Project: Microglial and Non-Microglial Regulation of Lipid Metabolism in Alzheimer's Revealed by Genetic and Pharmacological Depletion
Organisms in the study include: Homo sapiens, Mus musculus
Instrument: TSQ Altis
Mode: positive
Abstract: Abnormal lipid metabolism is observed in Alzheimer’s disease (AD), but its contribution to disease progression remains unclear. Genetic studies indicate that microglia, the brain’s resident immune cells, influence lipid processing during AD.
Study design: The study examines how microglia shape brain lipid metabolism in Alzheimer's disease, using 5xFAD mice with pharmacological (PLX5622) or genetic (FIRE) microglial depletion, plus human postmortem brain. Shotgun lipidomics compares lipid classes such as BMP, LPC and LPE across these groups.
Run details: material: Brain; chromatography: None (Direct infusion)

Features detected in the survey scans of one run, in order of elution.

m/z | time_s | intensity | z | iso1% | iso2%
723.7 | 55 | 6.4e5 | - | - | -
928.8 | 55 | 6.0e5 | - | - | -
932.6 | 55 | 5.1e5 | - | - | -
863.9 | 55 | 3.1e5 | - | - | -
874.8 | 55 | 3.0e5 | - | - | -
571.7 | 56 | 4.3e5 | - | - | -
660.4 | 56 | 3.9e5 | - | - | -
513.7 | 56 | 3.8e5 | - | - | -
960.4 | 56 | 3.0e5 | - | - | -
516.2 | 56 | 8.7e5 | - | - | -
761.9 | 56 | 5.4e5 | - | - | -
730.2 | 56 | 5.2e5 | - | - | -
567.5 | 56 | 4.3e5 | - | - | -
875.3 | 56 | 3.4e5 | - | - | -
910.8 | 56 | 3.0e5 | - | - | -
978.2 | 56 | 3.0e5 | - | - | -
525.3 | 57 | 1.5e6 | - | - | -
588.5 | 57 | 5.1e5 | - | - | -
777.3 | 57 | 4.3e5 | - | - | -
941.6 | 57 | 4.1e5 | - | - | -
881.5 | 57 | 3.9e5 | - | - | -
822.0 | 57 | 3.6e5 | - | - | -
665.0 | 57 | 3.3e5 | - | - | -
664.0 | 57 | 3.2e5 | - | - | -
537.4 | 57 | 1.8e6 | - | - | -
536.2 | 57 | 8.8e5 | - | - | -
580.5 | 57 | 5.6e5 | - | - | -
861.4 | 57 | 4.8e5 | - | - | -
862.3 | 57 | 4.4e5 | - | - | -
718.2 | 57 | 4.2e5 | - | - | -
866.5 | 57 | 4.0e5 | - | - | -
785.8 | 57 | 3.9e5 | - | - | -
507.6 | 57 | 3.3e5 | - | - | -
582.7 | 58 | 5.6e5 | - | - | -
707.0 | 58 | 4.5e5 | - | - | -
710.0 | 58 | 4.2e5 | - | - | -
560.7 | 58 | 4.1e5 | - | - | -
868.3 | 58 | 3.6e5 | - | - | -
846.3 | 58 | 3.6e5 | - | - | -
929.9 | 58 | 8.8e5 | - | - | -
733.7 | 58 | 5.8e5 | - | - | -
508.2 | 58 | 5.7e5 | - | - | -
987.6 | 58 | 4.2e5 | - | - | -
978.6 | 58 | 3.7e5 | - | - | -
659.0 | 58 | 3.5e5 | - | - | -
913.9 | 58 | 3.3e5 | - | - | -
711.1 | 59 | 6.7e5 | - | - | -
645.1 | 59 | 5.4e5 | - | - | -
661.7 | 59 | 5.1e5 | - | - | -
698.2 | 59 | 4.8e5 | - | - | -
630.9 | 59 | 4.8e5 | - | - | -
600.0 | 59 | 4.0e5 | - | - | -
952.4 | 59 | 3.7e5 | 1 | 85 | -
882.2 | 59 | 3.7e5 | - | - | -
925.2 | 59 | 3.3e5 | - | - | -
915.2 | 59 | 3.0e5 | - | - | -
677.0 | 59 | 4.5e5 | - | - | -
599.4 | 59 | 4.5e5 | - | - | -
943.0 | 59 | 3.4e5 | - | - | -
860.1 | 59 | 3.3e5 | - | - | -
860.9 | 59 | 3.3e5 | - | - | -
858.1 | 59 | 3.3e5 | - | - | -
804.5 | 60 | 8.6e5 | - | - | -
587.3 | 60 | 6.2e5 | - | - | -
983.6 | 60 | 5.0e5 | 1 | 74 | -
895.5 | 60 | 4.8e5 | - | - | -
801.0 | 60 | 4.5e5 | - | - | -
877.1 | 60 | 3.8e5 | - | - | -
673.9 | 60 | 3.8e5 | - | - | -
632.0 | 60 | 3.7e5 | - | - | -
857.2 | 60 | 3.7e5 | - | - | -
912.1 | 60 | 3.5e5 | - | - | -
940.9 | 60 | 3.3e5 | - | - | -
934.4 | 60 | 3.2e5 | - | - | -
966.6 | 60 | 4.2e5 | - | - | -
890.6 | 60 | 3.2e5 | - | - | -
991.4 | 301 | 5.7e5 | - | - | -
852.9 | 301 | 4.8e5 | - | - | -
820.7 | 301 | 4.1e5 | - | - | -
826.5 | 302 | 1.4e6 | - | - | -
937.6 | 302 | 3.2e5 | - | - | -
985.9 | 303 | 4.4e5 | - | - | -
964.9 | 303 | 3.7e5 | - | - | -
964.2 | 303 | 3.3e5 | - | - | -
943.6 | 304 | 7.8e5 | - | - | -
942.7 | 304 | 4.3e5 | - | - | -
898.6 | 305 | 6.8e5 | - | - | -
611.7 | 305 | 3.9e5 | - | - | -
638.5 | 306 | 4.6e6 | - | - | -
744.5 | 306 | 1.0e6 | - | - | -
623.4 | 307 | 1.2e6 | - | - | -
885.6 | 307 | 8.7e5 | 1 | 65 | -
610.9 | 307 | 7.0e5 | - | - | -
844.8 | 307 | 3.6e5 | - | - | -
785.8 | 308 | 3.4e5 | - | - | -
920.7 | 310 | 8.7e5 | - | - | -
859.5 | 311 | 3.8e5 | - | - | -
891.7 | 311 | 6.1e5 | - | - | -
994.7 | 311 | 4.7e5 | - | - | -
856.0 | 311 | 4.2e5 | - | - | -
